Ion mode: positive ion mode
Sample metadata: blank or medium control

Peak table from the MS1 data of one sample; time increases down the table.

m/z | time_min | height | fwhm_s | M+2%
91.055 | 18.23 | 2.1e4 | 44 | -
176.139 | 18.23 | 1.3e4 | 172 | -
179.064 | 18.23 | 1.2e4 | 67 | -
143.011 | 18.23 | 9.9e3 | 54 | -
258.170 | 18.23 | 9.5e3 | 57 | -
197.117 | 18.27 | 1.2e4 | 105 | -
183.992 | 18.27 | 1.0e4 | 57 | -
162.045 | 18.27 | 9.9e3 | 46 | -
196.169 | 18.27 | 7.2e3 | 13 | -
150.077 | 18.30 | 1.1e4 | 17 | -
225.123 | 18.30 | 9.2e3 | 8 | -
144.043 | 18.30 | 8.0e3 | 40 | -
612.182 | 18.30 | 7.8e3 | 29 | -
208.133 | 18.30 | 7.5e3 | 17 | -
144.065 | 18.34 | 1.6e4 | 175 | -
98.060 | 18.34 | 1.1e4 | 127 | -
125.060 | 18.34 | 1.1e4 | 29 | -
391.283 | 18.34 | 7.8e3 | 19 | -
122.547 | 18.37 | 1.6e4 | 10 | -
365.206 | 18.37 | 1.1e4 | 38 | -
197.128 | 18.37 | 9.8e3 | 27 | -
194.005 | 18.37 | 9.3e3 | 23 | -
185.154 | 18.41 | 1.1e4 | 65 | -
290.034 | 18.41 | 1.0e4 | 25 | -
119.060 | 18.41 | 9.5e3 | 17 | -
211.169 | 18.41 | 8.2e3 | 31 | -
228.159 | 18.44 | 1.3e4 | 21 | -
330.169 | 18.44 | 7.9e3 | 17 | -
388.253 | 18.44 | 7.5e3 | 27 | -
118.082 | 18.48 | 2.7e4 | 57 | -
105.070 | 18.48 | 1.1e4 | 160 | -
152.100 | 18.48 | 9.3e3 | 23 | -
105.074 | 18.48 | 7.9e3 | 23 | -
124.041 | 18.51 | 2.3e4 | 36 | -
149.084 | 18.51 | 1.6e4 | 84 | -
113.046 | 18.51 | 1.1e4 | 46 | -
114.111 | 18.51 | 1.0e4 | 19 | -
84.045 | 18.51 | 7.5e3 | 15 | -
155.107 | 18.55 | 4.2e4 | 71 | -
212.106 | 18.55 | 2.1e4 | 25 | -
181.097 | 18.55 | 1.1e4 | 72 | -
290.268 | 18.55 | 9.7e3 | 57 | -
150.051 | 18.55 | 9.4e3 | 15 | -
198.124 | 18.55 | 7.2e3 | 19 | -
127.061 | 18.58 | 6.0e4 | 17 | -
196.017 | 18.58 | 9.9e3 | 19 | -
105.043 | 18.62 | 9.4e4 | 142 | -
169.086 | 18.62 | 1.7e4 | 138 | -
252.144 | 18.62 | 1.0e4 | 19 | -
98.097 | 18.62 | 9.9e3 | 44 | -
280.983 | 18.62 | 9.6e3 | 17 | -
121.029 | 18.62 | 8.3e3 | 21 | -
118.091 | 18.65 | 2.0e4 | 19 | -
222.149 | 18.65 | 1.1e4 | 80 | -
280.162 | 18.65 | 1.1e4 | 38 | -
296.045 | 18.65 | 1.1e4 | 27 | -
127.075 | 18.65 | 9.4e3 | 36 | -
141.102 | 18.69 | 1.1e5 | 15 | -
119.085 | 18.69 | 1.5e4 | 94 | -
285.180 | 18.69 | 1.5e4 | 227 | -
171.138 | 18.69 | 1.3e4 | 76 | -
219.174 | 18.69 | 9.3e3 | 17 | -
218.949 | 18.69 | 7.5e3 | 15 | -
122.081 | 18.72 | 1.1e5 | 25 | -
199.108 | 18.72 | 1.4e4 | 48 | -
236.073 | 18.72 | 1.3e4 | 50 | -
247.096 | 18.72 | 9.8e3 | 8 | -
157.170 | 18.72 | 9.5e3 | 78 | -
221.126 | 18.72 | 9.2e3 | 19 | -
153.077 | 18.72 | 8.9e3 | 40 | -
119.060 | 18.72 | 7.9e3 | 29 | -
155.047 | 18.76 | 1.7e4 | 85 | -
132.081 | 18.76 | 1.3e4 | 117 | -
213.185 | 18.76 | 1.0e4 | 36 | -
116.082 | 18.76 | 9.4e3 | 23 | -
429.278 | 18.76 | 8.9e3 | 50 | -
126.128 | 18.76 | 8.2e3 | 21 | -
178.159 | 18.76 | 7.8e3 | 15 | -
79.030 | 18.79 | 1.2e4 | 71 | -
89.108 | 18.79 | 1.2e4 | 59 | -
159.157 | 18.79 | 1.1e4 | 97 | -
173.100 | 18.79 | 1.0e4 | 59 | -
133.101 | 18.83 | 6.7e3 | 27 | -
125.082 | 18.86 | 1.3e4 | 145 | -
111.044 | 18.86 | 1.2e4 | 42 | -
238.180 | 18.86 | 1.0e4 | 42 | -
321.912 | 18.86 | 9.4e3 | 23 | -
151.112 | 18.86 | 8.5e3 | 15 | -
122.081 | 18.93 | 1.1e5 | 53 | -
156.040 | 18.93 | 1.3e4 | 108 | -
111.081 | 18.93 | 1.0e4 | 42 | -
173.092 | 18.93 | 9.4e3 | 25 | -
155.056 | 18.93 | 8.6e3 | 19 | -
150.051 | 18.93 | 7.1e3 | 13 | -
210.170 | 18.97 | 1.5e4 | 142 | -
209.153 | 18.97 | 1.2e4 | 91 | -
198.112 | 18.97 | 1.1e4 | 120 | -
163.086 | 18.97 | 9.8e3 | 13 | -
149.128 | 18.97 | 9.4e3 | 27 | -
82.014 | 18.97 | 7.2e3 | 15 | -
127.061 | 19.00 | 6.0e4 | 15 | -
212.084 | 19.00 | 2.5e4 | 57 | -
197.154 | 19.00 | 1.2e4 | 164 | -
365.206 | 19.00 | 1.2e4 | 47 | -
227.127 | 19.00 | 8.0e3 | 32 | -
164.143 | 19.04 | 1.2e4 | 27 | -
212.105 | 19.07 | 2.6e4 | 32 | -
122.547 | 19.07 | 1.6e4 | 19 | -
147.055 | 19.07 | 9.8e3 | 70 | -
117.070 | 19.07 | 8.1e3 | 13 | -
250.987 | 19.07 | 7.2e3 | 17 | -
247.096 | 19.11 | 1.4e4 | 13 | -
179.118 | 19.11 | 1.1e4 | 46 | -
168.113 | 19.11 | 9.4e3 | 36 | -
143.107 | 19.11 | 9.2e3 | 30 | -
177.148 | 19.11 | 8.1e3 | 17 | -
196.017 | 19.11 | 7.7e3 | 17 | -
197.128 | 19.11 | 7.3e3 | 13 | -
70.066 | 19.14 | 1.3e4 | 88 | -
182.077 | 19.14 | 7.0e3 | 28 | -
418.892 | 19.14 | 7.0e3 | 17 | -
127.075 | 19.18 | 1.5e4 | 23 | -
219.174 | 19.18 | 1.0e4 | 21 | -
284.196 | 19.18 | 1.0e4 | 82 | -
140.011 | 19.18 | 9.0e3 | 47 | -
223.169 | 19.18 | 8.8e3 | 19 | -
271.143 | 19.21 | 5.9e4 | 140 | -
124.041 | 19.21 | 2.7e4 | 59 | -
163.075 | 19.21 | 1.4e4 | 63 | -
359.204 | 19.21 | 1.1e4 | 32 | -
132.081 | 19.21 | 1.0e4 | 45 | -
186.222 | 19.21 | 9.0e3 | 25 | -
258.206 | 19.21 | 8.7e3 | 25 | -
127.061 | 19.25 | 5.6e4 | 19 | -
212.128 | 19.25 | 9.2e3 | 42 | -
179.010 | 19.25 | 6.6e3 | 19 | -
154.990 | 19.28 | 2.3e4 | 251 | -
118.082 | 19.32 | 2.0e4 | 36 | -
172.169 | 19.32 | 1.1e4 | 13 | -
119.060 | 19.32 | 9.4e3 | 11 | -
151.112 | 19.32 | 7.3e3 | 17 | -
127.075 | 19.35 | 1.2e4 | 34 | -
330.169 | 19.35 | 7.7e3 | 15 | -
210.100 | 19.39 | 1.2e4 | 65 | -
163.086 | 19.39 | 1.0e4 | 13 | -
164.971 | 19.39 | 1.0e4 | 47 | -
173.100 | 19.39 | 9.9e3 | 15 | -
206.154 | 19.39 | 9.8e3 | 34 | -
612.181 | 19.39 | 8.9e3 | 64 | -
247.096 | 19.39 | 7.8e3 | 13 | -
101.060 | 19.43 | 1.6e4 | 284 | -
122.099 | 19.43 | 8.3e3 | 19 | -
111.081 | 19.43 | 7.9e3 | 17 | -
76.076 | 19.46 | 8.6e4 | 247 | -
216.123 | 19.46 | 1.3e4 | 209 | -
199.108 | 19.46 | 7.8e3 | 28 | -
100.112 | 19.50 | 1.3e5 | 171 | -
212.105 | 19.50 | 2.6e4 | 38 | -
118.091 | 19.50 | 2.2e4 | 17 | -
190.144 | 19.50 | 1.3e4 | 51 | -
243.218 | 19.50 | 1.1e4 | 19 | -
218.949 | 19.50 | 1.1e4 | 28 | -
172.129 | 19.50 | 8.7e3 | 17 | -
346.982 | 19.50 | 8.1e3 | 24 | -
133.097 | 19.50 | 7.2e3 | 32 | -
266.232 | 19.53 | 1.1e4 | 61 | -
183.993 | 19.53 | 1.0e4 | 19 | -
274.057 | 19.53 | 9.5e3 | 47 | -
116.082 | 19.53 | 8.9e3 | 34 | -
161.999 | 19.53 | 8.4e3 | 19 | -
241.216 | 19.53 | 8.1e3 | 15 | -
215.164 | 19.53 | 7.8e3 | 40 | -
153.127 | 19.53 | 7.0e3 | 17 | -
123.055 | 19.57 | 1.2e5 | 185 | -
127.061 | 19.57 | 5.4e4 | 28 | -
162.045 | 19.57 | 1.2e4 | 59 | -
190.107 | 19.57 | 8.6e3 | 32 | -
110.105 | 19.57 | 8.4e3 | 19 | -
135.080 | 19.57 | 8.2e3 | 19 | -
246.170 | 19.57 | 7.5e3 | 13 | -
98.072 | 19.60 | 1.6e4 | 49 | -
126.078 | 19.60 | 1.0e4 | 53 | -
192.102 | 19.60 | 1.0e4 | 19 | -
170.056 | 19.60 | 8.8e3 | 21 | -
150.027 | 19.60 | 8.1e3 | 17 | -
170.997 | 19.64 | 7.3e3 | 21 | -
151.112 | 19.68 | 1.0e4 | 9 | -
114.055 | 19.68 | 9.6e3 | 26 | -
351.937 | 19.71 | 1.7e4 | 184 | -
143.011 | 19.71 | 1.3e4 | 263 | -
139.014 | 19.71 | 8.6e3 | 17 | -
160.133 | 19.75 | 1.4e4 | 30 | -
179.064 | 19.75 | 1.2e4 | 96 | -
188.164 | 19.75 | 1.1e4 | 91 | -
223.169 | 19.75 | 7.6e3 | 26 | -
255.195 | 19.78 | 1.2e4 | 23 | -
142.948 | 19.78 | 8.2e3 | 13 | -
122.081 | 19.82 | 1.0e5 | 72 | -
155.107 | 19.82 | 4.0e4 | 72 | -
118.091 | 19.82 | 2.2e4 | 15 | -
